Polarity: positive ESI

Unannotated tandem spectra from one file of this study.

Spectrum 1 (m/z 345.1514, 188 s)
345.1514; 100%

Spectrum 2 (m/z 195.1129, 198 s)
195.1129; 100% / 194.1152; 68%

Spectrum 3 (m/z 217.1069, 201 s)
217.1069; 100%

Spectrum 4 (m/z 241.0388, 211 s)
241.0396; 100%

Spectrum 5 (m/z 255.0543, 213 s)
102.0339; 100% / 110.0201; 41% / 167.0128; 36% / 125.9862; 36% / 219.0569; 22% / 154.9902; 20% / 113.9637; 18% / 145.0352; 15% / 111.0391; 15% / 97.9914; 11%

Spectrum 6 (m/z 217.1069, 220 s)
217.1069; 100%

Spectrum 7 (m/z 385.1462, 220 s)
385.1462; 100%

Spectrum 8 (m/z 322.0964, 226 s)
322.0964; 100%

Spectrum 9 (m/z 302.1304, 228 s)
257.0728; 100% / 302.1306; 29% / 193.1015; 12% / 133.0649; 5%

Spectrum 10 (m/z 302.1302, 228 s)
257.0725; 100% / 302.1303; 27% / 193.1012; 12% / 133.0648; 5% / 115.0542; 4%

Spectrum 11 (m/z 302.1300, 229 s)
302.1300; 100%

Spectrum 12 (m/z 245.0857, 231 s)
181.0621; 100% / 159.0672; 6% / 163.0278; 5% / 245.0859; 4%

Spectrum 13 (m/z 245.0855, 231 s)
181.0620; 100% / 159.0671; 7% / 163.0276; 6% / 245.0853; 4%

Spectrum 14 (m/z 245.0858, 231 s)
181.0622; 100% / 159.0673; 6% / 163.0279; 6% / 245.0857; 4%

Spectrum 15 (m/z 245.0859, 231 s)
181.0623; 100% / 159.0674; 6% / 163.0280; 6% / 245.0860; 4%

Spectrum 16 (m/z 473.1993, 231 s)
473.1995; 100% / 345.1527; 1%

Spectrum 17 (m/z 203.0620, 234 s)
203.0621; 100% / 143.0257; 17%

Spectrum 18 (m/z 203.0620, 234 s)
102.0340; 100% / 110.0202; 39% / 167.0130; 34% / 125.9864; 29% / 154.9904; 21% / 111.0392; 18% / 145.0354; 14% / 113.9638; 14% / 97.9915; 11% / 147.0310; 10%

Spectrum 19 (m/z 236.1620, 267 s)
102.0339; 100% / 167.0128; 32% / 110.0201; 32% / 125.9862; 22% / 154.9902; 16% / 111.0391; 13% / 97.9914; 10% / 113.9637; 9% / 145.0352; 9% / 139.0179; 8%

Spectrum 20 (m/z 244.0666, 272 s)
244.0668; 100% / 180.0431; 54% / 155.0703; 53% / 189.0484; 34% / 179.0001; 22% / 167.0352; 20% / 145.0221; 19% / 85.0648; 19% / 167.0533; 15% / 158.0482; 15%

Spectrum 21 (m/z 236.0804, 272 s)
236.0807; 100% / 155.0704; 29% / 214.0860; 24%

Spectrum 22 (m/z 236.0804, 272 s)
236.0805; 100% / 155.0703; 28% / 214.0858; 21% / 163.0278; 11% / 230.9568; 10%

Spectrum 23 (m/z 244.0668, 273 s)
244.0668; 100%

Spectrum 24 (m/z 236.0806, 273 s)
236.0806; 100%

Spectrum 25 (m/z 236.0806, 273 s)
236.0807; 100% / 155.0704; 32% / 214.0860; 23% / 163.0279; 13% / 181.0625; 5% / 172.0571; 4% / 229.0750; 3% / 159.0676; 3%

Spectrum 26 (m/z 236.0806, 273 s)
236.0807; 100% / 155.0704; 28% / 214.0858; 22% / 163.0278; 11%

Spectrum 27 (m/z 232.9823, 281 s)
214.9720; 100% / 232.9825; 6% / 186.9771; 5%

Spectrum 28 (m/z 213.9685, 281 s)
213.9686; 100% / 185.9736; 31% / 104.0494; 9% / 105.0573; 6%

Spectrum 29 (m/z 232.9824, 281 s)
214.9720; 100% / 232.9825; 6% / 186.9771; 5%

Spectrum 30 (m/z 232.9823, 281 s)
214.9720; 100% / 232.9825; 7% / 186.9772; 5%

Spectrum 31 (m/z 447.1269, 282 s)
229.9813; 100% / 231.9791; 98% / 102.0339; 54% / 211.9707; 44% / 213.9686; 42% / 167.0129; 20% / 110.0201; 18% / 111.0391; 17% / 125.9863; 13% / 154.9903; 9%

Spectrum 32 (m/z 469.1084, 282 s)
469.1086; 100%

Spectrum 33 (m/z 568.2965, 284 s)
568.2968; 100%

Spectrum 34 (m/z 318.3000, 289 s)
318.3003; 100% / 256.2637; 21%

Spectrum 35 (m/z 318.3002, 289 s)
318.3003; 100% / 256.2636; 22%

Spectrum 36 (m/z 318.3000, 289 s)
318.3001; 100% / 256.2635; 20%

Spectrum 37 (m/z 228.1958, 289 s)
228.1958; 100%

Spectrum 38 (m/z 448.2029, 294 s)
147.0805; 100% / 403.1456; 97% / 448.2032; 49%

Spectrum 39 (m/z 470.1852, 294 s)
470.1857; 100% / 381.1379; 40% / 425.1277; 32%

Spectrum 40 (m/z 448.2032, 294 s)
448.2033; 100%

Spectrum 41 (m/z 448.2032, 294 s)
147.0805; 100% / 403.1457; 99% / 448.2033; 55% / 283.0519; 15%

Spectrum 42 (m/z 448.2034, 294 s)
147.0806; 100% / 403.1461; 96% / 448.2037; 55% / 283.0518; 15%

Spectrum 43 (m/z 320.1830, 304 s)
184.0582; 100% / 320.1835; 31%

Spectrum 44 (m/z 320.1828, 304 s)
184.0582; 100% / 320.1834; 31%

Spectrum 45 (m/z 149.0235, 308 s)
149.0235; 100% / 121.0286; 28%

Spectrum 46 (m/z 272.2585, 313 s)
272.2584; 100%

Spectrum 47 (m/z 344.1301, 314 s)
344.1301; 100%

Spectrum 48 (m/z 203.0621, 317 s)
203.0621; 100%

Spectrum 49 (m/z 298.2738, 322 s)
298.2742; 100%

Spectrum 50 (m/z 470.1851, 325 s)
470.1850; 100% / 381.1374; 23% / 425.1270; 14% / 268.1305; 4%

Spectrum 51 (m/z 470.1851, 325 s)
470.1852; 100% / 381.1375; 29% / 425.1271; 16% / 268.1306; 3%

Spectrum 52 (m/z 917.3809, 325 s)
470.1849; 100% / 381.1373; 29% / 425.1269; 5%

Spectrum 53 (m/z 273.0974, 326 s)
102.0339; 100% / 111.0391; 40% / 167.0128; 33% / 110.0201; 32% / 125.9862; 21% / 154.9902; 16% / 264.0921; 13% / 97.9914; 12% / 273.0974; 11% / 111.0202; 11%

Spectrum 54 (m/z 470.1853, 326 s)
470.1854; 100% / 448.2034; 67% / 449.2067; 20% / 264.0921; 5% / 286.2739; 4% / 450.2096; 3%

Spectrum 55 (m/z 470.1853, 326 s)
470.1852; 100% / 381.1375; 22% / 425.1273; 14% / 268.1306; 4%

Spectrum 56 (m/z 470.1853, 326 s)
470.1855; 100% / 381.1377; 30% / 425.1275; 16% / 268.1307; 3%

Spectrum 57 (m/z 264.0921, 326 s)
261.5895; 100% / 147.0805; 55% / 252.5841; 19% / 262.0912; 12%

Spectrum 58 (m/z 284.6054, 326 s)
147.0805; 100% / 262.0911; 40% / 273.0973; 35% / 277.0299; 34% / 264.0919; 15% / 259.0193; 9% / 253.0853; 9% / 119.0855; 8%

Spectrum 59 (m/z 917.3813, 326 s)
470.1853; 100% / 381.1376; 29% / 425.1273; 5%

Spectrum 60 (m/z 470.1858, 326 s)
470.1855; 100% / 381.1378; 23% / 425.1275; 14% / 268.1307; 4%

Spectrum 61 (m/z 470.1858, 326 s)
470.1859; 100% / 381.1381; 29% / 425.1278; 16% / 268.1309; 3%

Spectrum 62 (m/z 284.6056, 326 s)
147.0806; 100% / 262.0913; 40% / 273.0976; 38% / 277.0302; 34% / 264.0920; 16% / 259.0196; 9% / 253.0860; 9% / 119.0857; 9%

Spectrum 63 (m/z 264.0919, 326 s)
261.5895; 100% / 147.0804; 54% / 252.5841; 18% / 262.0913; 13%

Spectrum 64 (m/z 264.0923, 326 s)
261.5898; 100% / 147.0806; 54% / 252.5847; 17% / 262.0916; 14%

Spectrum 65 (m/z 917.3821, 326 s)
470.1857; 100% / 381.1379; 28% / 425.1278; 5%

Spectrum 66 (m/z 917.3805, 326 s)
470.1849; 100% / 381.1373; 31% / 425.1270; 4%

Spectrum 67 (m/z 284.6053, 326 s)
147.0805; 100% / 262.0912; 43% / 277.0300; 35% / 273.0974; 29% / 264.0919; 15% / 253.0861; 10% / 259.0194; 10% / 119.0856; 8%

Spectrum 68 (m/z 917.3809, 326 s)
470.1852; 100% / 381.1376; 30% / 425.1273; 5%

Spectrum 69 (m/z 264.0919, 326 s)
261.5894; 100% / 147.0804; 54% / 252.5838; 24%

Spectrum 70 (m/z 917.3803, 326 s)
470.1848; 100% / 381.1372; 30% / 425.1269; 5%

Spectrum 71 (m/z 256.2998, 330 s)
256.2998; 100%

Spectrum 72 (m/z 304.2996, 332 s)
302.3053; 100% / 304.2996; 29%

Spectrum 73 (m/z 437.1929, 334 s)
437.1929; 100%

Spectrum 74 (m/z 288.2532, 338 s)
288.2533; 100%

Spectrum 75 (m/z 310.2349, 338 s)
310.2348; 100%

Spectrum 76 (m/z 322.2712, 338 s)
322.2717; 100% / 292.2609; 4%

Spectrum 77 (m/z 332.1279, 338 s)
332.1279; 100%

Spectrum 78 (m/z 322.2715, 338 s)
322.2719; 100% / 292.2610; 3%

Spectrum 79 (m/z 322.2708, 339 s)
322.2712; 100% / 292.2606; 4%

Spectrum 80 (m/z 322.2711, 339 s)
322.2715; 100% / 292.2608; 3%

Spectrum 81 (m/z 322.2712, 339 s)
322.2715; 100% / 292.2607; 3%

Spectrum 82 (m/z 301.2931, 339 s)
300.2899; 100% / 301.2931; 21%

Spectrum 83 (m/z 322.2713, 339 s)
322.2717; 100% / 292.2612; 3%

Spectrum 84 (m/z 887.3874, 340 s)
887.3885; 100%

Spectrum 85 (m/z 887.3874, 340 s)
887.3885; 100% / 283.0190; 3%

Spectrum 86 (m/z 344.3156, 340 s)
344.3156; 100%

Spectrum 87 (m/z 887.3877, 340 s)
887.3889; 100% / 283.0191; 1%

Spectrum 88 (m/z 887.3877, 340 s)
887.3888; 100% / 283.0188; 3%

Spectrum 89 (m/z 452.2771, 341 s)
452.2771; 100%

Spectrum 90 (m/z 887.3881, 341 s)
887.3896; 100% / 283.0189; 1%

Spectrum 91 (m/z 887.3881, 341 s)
887.3887; 100% / 283.0187; 2%

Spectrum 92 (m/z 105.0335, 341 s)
102.0338; 100% / 105.0335; 41%

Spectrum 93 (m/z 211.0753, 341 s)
211.0753; 100% / 118.0650; 70% / 119.0684; 5%

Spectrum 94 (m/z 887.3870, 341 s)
887.3877; 100%

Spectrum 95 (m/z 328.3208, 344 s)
328.3208; 100%

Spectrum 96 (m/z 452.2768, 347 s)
452.2769; 100%

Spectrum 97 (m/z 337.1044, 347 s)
337.1045; 100% / 316.3208; 71% / 317.3243; 13%

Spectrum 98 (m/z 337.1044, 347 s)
337.1044; 100%

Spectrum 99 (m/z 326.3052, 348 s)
326.3051; 100%

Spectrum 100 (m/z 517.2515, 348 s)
517.2492; 100% / 445.2305; 12% / 373.2096; 11% / 104.1069; 5% / 458.2364; 4% / 88.0393; 3%

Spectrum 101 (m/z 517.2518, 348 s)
517.2519; 100%

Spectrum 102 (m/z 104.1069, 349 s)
104.1070; 100% / 60.0810; 32%

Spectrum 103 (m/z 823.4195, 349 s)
494.3241; 100% / 104.1070; 51% / 495.3273; 28% / 517.2519; 22% / 516.3059; 18% / 823.4197; 14% / 518.2551; 6% / 496.3298; 5% / 517.3090; 5%

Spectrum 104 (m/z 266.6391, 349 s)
157.5376; 100% / 266.6393; 69% / 166.5429; 34% / 184.0733; 22% / 104.1070; 21%

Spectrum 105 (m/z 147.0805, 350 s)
147.0805; 100%

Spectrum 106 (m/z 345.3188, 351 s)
344.3155; 100% / 345.3188; 23%

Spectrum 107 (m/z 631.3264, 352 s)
631.3266; 100% / 450.1435; 30% / 495.2014; 20% / 248.0892; 19% / 405.0859; 4%

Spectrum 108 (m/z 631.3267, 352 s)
631.3268; 100% / 450.1438; 30% / 495.2015; 19% / 248.0893; 19% / 405.0862; 4%

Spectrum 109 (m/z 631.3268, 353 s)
631.3270; 100%

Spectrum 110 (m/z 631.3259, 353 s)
631.3260; 100% / 450.1433; 34% / 248.0891; 21% / 495.2010; 21% / 405.0857; 4%

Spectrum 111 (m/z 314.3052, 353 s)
314.3052; 100%

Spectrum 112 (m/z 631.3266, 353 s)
631.3268; 100% / 450.1438; 33% / 495.2015; 20% / 248.0894; 19% / 405.0860; 4%

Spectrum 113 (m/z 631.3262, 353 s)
631.3264; 100% / 450.1435; 34% / 495.2013; 21% / 248.0891; 20% / 405.0857; 5%

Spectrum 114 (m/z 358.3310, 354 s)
358.3311; 100%

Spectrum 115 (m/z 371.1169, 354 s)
320.2559; 100% / 371.1169; 89% / 349.1349; 54%

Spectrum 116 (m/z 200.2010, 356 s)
200.2010; 100%

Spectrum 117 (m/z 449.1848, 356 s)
313.0597; 100% / 449.1849; 39% / 267.0545; 10%

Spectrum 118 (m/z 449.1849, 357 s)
313.0598; 100% / 449.1851; 39% / 267.0546; 10%
